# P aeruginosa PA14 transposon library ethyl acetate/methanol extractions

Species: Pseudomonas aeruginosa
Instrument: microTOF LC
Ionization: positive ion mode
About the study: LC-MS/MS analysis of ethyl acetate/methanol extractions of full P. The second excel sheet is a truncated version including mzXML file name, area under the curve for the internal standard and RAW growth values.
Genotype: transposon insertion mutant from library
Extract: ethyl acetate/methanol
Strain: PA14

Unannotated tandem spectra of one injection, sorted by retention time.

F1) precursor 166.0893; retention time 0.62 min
77.0401 6
91.0559 8
93.0713 6
94.0735 2
95.0503 10
96.0517 4
102.0443 5
103.0548 100
104.0557 5
105.0458 11
118.0640 4
119.0761 6
120.0813 87
121.0851 8

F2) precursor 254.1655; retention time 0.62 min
83.0550 6
93.0440 7
122.0978 6
125.0728 18
148.0729 6
150.0938 4
167.1143 28
192.1042 6
194.1563 4
195.1094 100
196.1150 15
252.1498 12

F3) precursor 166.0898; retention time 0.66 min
77.0390 13
79.0546 2
91.0556 6
93.0725 3
95.0475 5
102.0472 2
103.0556 100
104.0593 6
105.0469 14
120.0822 66
121.0843 6

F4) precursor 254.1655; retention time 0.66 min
70.0574 9
97.0767 8
98.0587 24
111.0738 6
120.0893 7
154.0735 6
166.1524 7
167.1193 16
168.1217 5
185.1081 7
195.1128 100
196.1218 18
252.1602 7

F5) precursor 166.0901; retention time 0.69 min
77.0394 14
79.0561 5
91.0544 10
93.0701 4
95.0509 8
102.0404 3
103.0548 100
104.0571 9
105.0457 24
107.0539 3
118.0653 3
120.0822 89
121.0851 11

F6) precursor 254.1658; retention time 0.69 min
98.0588 6
99.0648 6
122.0995 6
124.0821 5
125.0728 7
167.1169 14
168.1250 5
181.1065 5
185.0995 5
194.1299 7
195.1112 100
196.1152 13
197.1169 5
254.1663 17

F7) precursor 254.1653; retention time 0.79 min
70.0656 6
95.0901 5
98.0572 12
125.0711 13
159.0737 5
167.1186 44
168.1217 10
177.1060 5
185.1341 6
194.1239 14
195.1124 100
196.1254 6
238.1405 5
254.1619 18

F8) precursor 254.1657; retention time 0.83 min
98.0603 16
122.1301 5
125.0730 43
126.0776 7
152.1096 6
153.0701 4
154.0811 5
167.1194 30
168.1225 11
193.1028 6
194.1284 8
195.1129 100
196.1131 12
210.1381 4

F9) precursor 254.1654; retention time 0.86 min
98.0639 9
120.0824 5
122.0952 7
125.0758 12
145.0178 5
150.0887 7
154.0656 5
167.1161 26
178.1339 4
194.1245 7
195.1107 100
196.1161 19
220.1031 4
237.1286 8

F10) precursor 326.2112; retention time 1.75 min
70.0664 13
116.0727 8
117.0773 4
123.0549 5
183.1509 13
190.0378 4
192.0399 4
197.9494 4
206.9999 6
213.1226 100
214.1286 9
229.1586 6
256.1332 4
267.1849 7

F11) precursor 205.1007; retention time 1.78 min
91.0566 14
115.0562 24
117.0602 17
118.0653 55
119.0717 15
130.0670 17
142.0646 23
143.0715 40
144.0812 49
146.0584 100
155.0579 8
159.0922 17
170.0576 12
188.0715 20

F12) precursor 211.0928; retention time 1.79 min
86.1027 9
92.0569 7
105.0454 9
110.0717 17
111.0737 10
142.0550 9
154.0703 8
168.0676 100
169.0729 36
182.0786 25
183.0923 45
184.0912 16
196.0650 45
197.0712 15

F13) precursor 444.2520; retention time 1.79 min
140.0716 42
147.0798 12
157.0967 13
184.1064 24
185.0865 12
185.1600 14
188.0682 24
213.0881 29
215.1388 100
216.1405 26
230.1144 58
231.1082 17
244.1237 26
316.6559 9

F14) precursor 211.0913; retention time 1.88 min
121.0834 3
141.0503 6
143.0627 3
151.1215 3
168.0677 100
169.0740 18
181.0726 5
182.0840 17
183.0905 31
184.0896 6
192.0667 3
193.0746 5
196.0653 58
197.0656 11

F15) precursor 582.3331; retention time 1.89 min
70.0645 14
84.0456 12
129.1039 79
212.0931 11
215.1369 100
222.1212 14
239.1553 11
240.1319 40
343.2315 32
351.1682 34
368.1905 37
465.2485 19
565.3030 12
582.3245 79

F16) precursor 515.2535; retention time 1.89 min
129.1163 7
147.0747 12
148.0605 7
155.0753 11
178.0917 8
186.1279 32
187.1310 10
205.0816 13
215.1460 8
231.1023 10
244.1259 11
254.1484 12
302.1354 100
303.1280 10

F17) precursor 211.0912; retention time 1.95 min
110.0684 9
139.1293 3
140.0490 6
156.0713 5
168.0670 100
169.0706 17
181.0748 8
182.0841 4
183.0905 37
184.0991 9
192.0642 5
193.0742 8
196.0630 53
197.0668 7

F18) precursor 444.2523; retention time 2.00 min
70.0627 22
86.0974 15
116.0725 12
147.0751 15
173.1273 32
191.1133 11
213.0866 14
227.0950 16
230.1130 39
231.0997 38
244.1315 100
245.1333 15
263.1282 11
328.1650 12

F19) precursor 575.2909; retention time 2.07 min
120.0776 51
139.1308 20
198.1225 39
216.1218 17
217.1202 39
226.1187 47
230.1182 27
244.1361 19
245.1294 46
286.1377 17
331.1619 37
371.6784 18
428.2117 100
429.2145 30

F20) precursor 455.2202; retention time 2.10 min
100.0824 12
112.0813 11
113.0982 11
153.1372 11
169.1316 29
181.1171 9
195.0725 17
197.1278 9
209.0960 9
215.1387 100
216.1420 47
225.1176 9
245.1129 21
407.1887 9

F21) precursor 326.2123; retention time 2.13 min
70.0659 22
86.0932 16
109.0880 7
116.0696 8
142.0325 7
180.1130 9
183.1476 10
185.1631 29
213.1234 100
214.1304 31
215.1410 19
227.0697 9
229.1537 11
322.1681 15

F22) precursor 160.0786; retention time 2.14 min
77.0372 7
91.0509 6
103.0498 10
105.0454 6
106.0539 4
116.0521 8
118.0617 10
132.0878 7
141.0619 4
142.0516 5
145.0523 9
160.0762 100

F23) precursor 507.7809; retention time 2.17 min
155.0961 13
191.0831 18
217.1193 100
218.1203 22
266.1248 19
314.1741 46
315.1753 19
337.1981 19
345.1647 21
346.1530 22
363.1799 19
446.2105 13
473.2214 14
474.2176 20

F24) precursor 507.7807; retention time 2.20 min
208.1062 15
217.1180 100
235.1224 17
237.1199 14
249.0982 15
266.1235 40
314.1700 69
315.1692 14
328.1877 22
345.1662 15
346.1533 17
363.1775 38
473.2236 18
474.2115 29

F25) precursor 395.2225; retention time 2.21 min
110.0722 54
155.0948 25
160.0887 12
175.1019 12
176.0816 15
193.0927 15
199.1082 12
208.1050 18
217.1170 31
221.1102 12
249.0986 59
250.1047 12
266.1243 100
345.1655 13

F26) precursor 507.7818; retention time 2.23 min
110.0726 14
155.0952 19
181.0949 23
208.1077 19
217.1196 100
235.1162 14
246.1252 18
266.1250 32
314.1717 61
345.1693 16
346.1472 20
363.1786 30
473.2270 19
474.2113 33

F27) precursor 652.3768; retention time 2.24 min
181.1012 8
198.1291 8
208.1080 20
217.1200 46
218.1256 8
226.1143 15
276.1731 9
314.1715 100
315.1718 17
322.1795 10
339.1999 18
340.2145 7
427.2523 9
634.3644 7

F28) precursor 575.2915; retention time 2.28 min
120.0828 44
217.1309 100
226.1185 45
229.1633 23
244.1300 48
245.1295 75
266.1034 25
323.1741 20
331.1667 75
342.1753 20
428.2172 100
429.2261 28
447.2634 21
530.3004 44

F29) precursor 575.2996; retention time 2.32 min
70.0684 17
120.0820 17
195.1044 18
213.1204 26
216.0984 18
217.1351 100
233.1224 19
245.1312 44
323.1810 15
331.1615 52
343.1746 16
428.2134 96
429.2100 26
430.2193 18

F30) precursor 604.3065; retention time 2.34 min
116.0711 17
136.0771 24
169.1338 69
197.1287 48
227.1016 65
233.1283 75
261.1242 100
326.1730 87
327.1749 15
360.1932 51
441.2331 28
461.2358 15
489.2321 49
490.2381 15

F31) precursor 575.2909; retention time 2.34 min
70.0659 12
120.0832 36
195.1106 11
216.0977 17
217.1325 100
226.1181 27
230.1122 10
234.1045 14
245.1278 55
246.1262 10
323.1720 10
331.1578 46
428.2119 68
429.2129 13

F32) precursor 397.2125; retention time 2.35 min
70.0693 24
195.1259 12
211.1471 13
213.1151 23
215.1389 11
229.1540 100
233.1316 13
249.0922 16
252.1605 12
266.1255 19
267.1164 14
302.1059 11
343.1265 12
351.1899 18

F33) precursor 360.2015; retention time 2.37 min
70.0661 11
98.0600 5
104.0523 11
153.0999 3
181.0978 4
183.1500 3
202.1086 2
229.1535 100
230.1590 12
231.1554 3
263.1345 4

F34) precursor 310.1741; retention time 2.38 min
84.0746 10
116.0726 15
120.0803 51
129.1015 15
130.0810 10
142.0475 13
147.1083 18
153.1099 14
209.1266 13
217.1391 11
226.1580 14
244.1691 100
283.1049 11
290.1510 11

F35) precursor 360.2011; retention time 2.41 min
70.0657 12
104.0525 13
116.0726 3
120.0818 3
181.0955 6
183.1447 7
213.1072 2
225.1049 3
229.1546 100
230.1542 16

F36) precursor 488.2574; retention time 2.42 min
70.0662 12
98.0588 12
120.0795 25
126.0604 11
136.0728 9
147.0770 21
217.1335 100
218.1285 11
227.1037 10
244.1287 87
245.1237 32
261.1206 12
277.1207 9
341.1830 68

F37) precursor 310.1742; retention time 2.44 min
70.0647 20
84.0815 39
104.0548 29
120.0804 72
125.0793 9
129.1016 22
130.0849 14
147.1124 40
209.1318 14
212.0927 9
217.1302 50
226.1543 15
244.1646 100
245.1643 13

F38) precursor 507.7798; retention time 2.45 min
110.0707 23
181.0983 27
213.1243 24
217.1186 100
227.1208 26
237.1129 25
238.1309 22
255.1170 23
300.1534 19
314.1735 28
337.2018 24
363.1791 78
474.2285 19
475.2171 25

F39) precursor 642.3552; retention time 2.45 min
195.0903 15
198.1229 15
201.1275 16
226.1152 100
227.1177 18
229.1516 18
244.1260 15
330.1514 15
355.1612 55
356.1556 14
375.1840 20
455.2085 25
472.2351 88
473.2452 15

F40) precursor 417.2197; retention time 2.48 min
70.0681 10
116.0727 9
120.0842 14
127.0892 60
128.0914 16
143.1132 5
155.0825 100
156.0815 11
217.1355 9
229.1457 11
263.1363 13
265.1158 6
338.2327 6
400.1713 5

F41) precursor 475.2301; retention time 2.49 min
142.0629 3
153.1180 4
154.0500 3
171.0769 17
172.0800 3
183.1442 5
199.1260 3
219.0772 20
220.0786 4
229.0708 3
229.1554 100
230.1520 13
247.0753 4
255.1108 3

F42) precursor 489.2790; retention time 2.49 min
70.0672 10
86.0978 10
136.0723 24
183.1501 44
211.1451 86
212.1500 17
217.1315 12
229.1587 10
233.1296 100
245.1285 60
261.1253 65
263.1382 9
279.1345 45
376.1877 13

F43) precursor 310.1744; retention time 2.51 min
70.0667 12
71.0679 10
84.0813 19
120.0819 51
121.0833 10
130.0861 26
147.1133 40
209.1272 15
217.1309 48
218.1436 11
226.1528 22
244.1649 100
245.1669 29
300.1744 13

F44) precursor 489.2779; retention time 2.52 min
70.0658 10
136.0762 34
183.1489 59
211.1430 64
212.1479 25
229.1518 10
233.1293 100
234.1335 14
245.1259 10
261.1223 76
263.1381 26
279.1328 32
374.2069 11
376.1874 19

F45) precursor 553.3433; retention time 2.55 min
70.0671 8
183.1498 11
184.1112 10
211.1432 12
212.1035 43
229.1557 100
230.1566 16
239.1386 8
267.1345 11
309.1483 19
325.1880 23
326.1749 10
440.2514 13
553.3360 9

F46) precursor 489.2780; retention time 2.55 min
86.0967 23
98.0589 11
120.0797 16
136.0779 55
137.0811 13
183.1488 57
211.1451 79
217.1270 14
233.1317 69
244.1288 12
245.1286 15
261.1267 100
263.1383 17
279.1371 43

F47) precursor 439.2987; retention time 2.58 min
70.0668 7
86.0973 9
98.0610 5
116.0735 6
126.0555 7
183.1499 43
184.1532 5
195.1140 6
211.1437 26
213.1236 4
229.1552 100
230.1559 20
326.2093 72
327.2153 17

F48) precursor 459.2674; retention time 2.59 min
70.0666 16
98.0625 5
126.0583 4
157.0948 3
167.1160 4
169.1347 31
195.1145 5
197.1266 20
229.1435 3
263.1398 100
264.1403 22
348.1897 5
360.1894 65
361.1953 13

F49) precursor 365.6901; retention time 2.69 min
120.0793 10
128.0898 9
130.0937 12
147.1118 30
167.0815 100
168.0807 11
181.1324 12
212.1393 9
217.1327 14
218.1346 9
244.1674 60
245.1608 9
281.0607 9
357.1393 9

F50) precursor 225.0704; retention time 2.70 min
152.0473 7
153.0470 8
170.0613 16
178.0320 7
178.9041 4
179.0629 100
180.0655 14
197.0717 18
207.0562 57
208.0589 29

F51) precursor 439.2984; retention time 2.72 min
70.0672 7
86.0983 7
116.0718 12
126.0555 2
183.1491 77
184.1523 8
211.1453 100
212.1472 8
229.1558 17
230.1572 3
324.2282 5
326.2080 14

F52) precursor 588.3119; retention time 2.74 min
185.1000 13
199.1056 14
211.1474 13
213.0956 15
217.1350 49
227.1051 34
229.1129 22
235.1546 21
245.1250 22
247.1321 21
326.1637 18
344.1829 100
345.1817 19
367.2072 16

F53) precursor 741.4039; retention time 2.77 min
155.0840 26
183.1527 27
217.1326 18
230.1155 100
231.1202 15
245.1272 37
302.1521 35
337.2229 44
365.2196 39
484.2910 36
485.2929 13
512.2911 36
513.2938 12
594.3252 16

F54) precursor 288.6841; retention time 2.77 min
70.0662 14
86.1014 13
93.0456 20
110.0725 68
111.0713 7
117.0774 14
166.0652 15
178.1353 100
179.1344 8
188.0423 7
206.1275 12
223.1558 61
251.1495 10
270.1835 7

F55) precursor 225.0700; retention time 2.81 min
96.0873 5
130.0376 8
152.0519 11
153.0451 15
164.9882 8
170.0593 12
171.0603 6
178.0406 10
179.0601 100
180.0584 13
181.0725 8
197.0703 28
207.0579 56

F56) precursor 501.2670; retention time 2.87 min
155.0808 77
183.1478 28
184.0769 24
213.0878 38
217.1367 28
229.0974 54
230.1126 100
233.1331 22
240.1661 15
252.1343 16
261.1230 32
301.1898 17
337.2220 44
390.1869 16

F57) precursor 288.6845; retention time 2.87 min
83.0609 14
84.0629 9
86.0956 9
95.0627 9
110.0693 77
116.0726 13
117.0635 8
136.0877 8
161.1060 8
166.1258 8
178.1324 100
223.1552 61
251.1492 19
286.1912 8

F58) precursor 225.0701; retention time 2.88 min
120.0475 5
130.0374 4
159.0658 5
171.0517 4
179.0615 100
180.0603 12
181.0761 5
197.0684 3
207.0532 22
208.0649 4
212.0555 4

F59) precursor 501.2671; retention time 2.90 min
70.0667 20
120.0810 15
155.0842 22
183.1492 21
213.0859 35
217.1330 20
230.1151 100
233.1270 26
240.1691 14
245.1283 21
252.1349 16
261.1246 23
337.2219 30
365.2175 15

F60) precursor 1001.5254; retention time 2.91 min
183.1514 27
230.1125 71
233.1303 30
240.1692 16
245.1284 21
261.1252 41
337.2233 100
338.2265 22
365.2171 77
390.1720 18
562.2621 16
594.3236 53
595.3262 18
741.3918 17
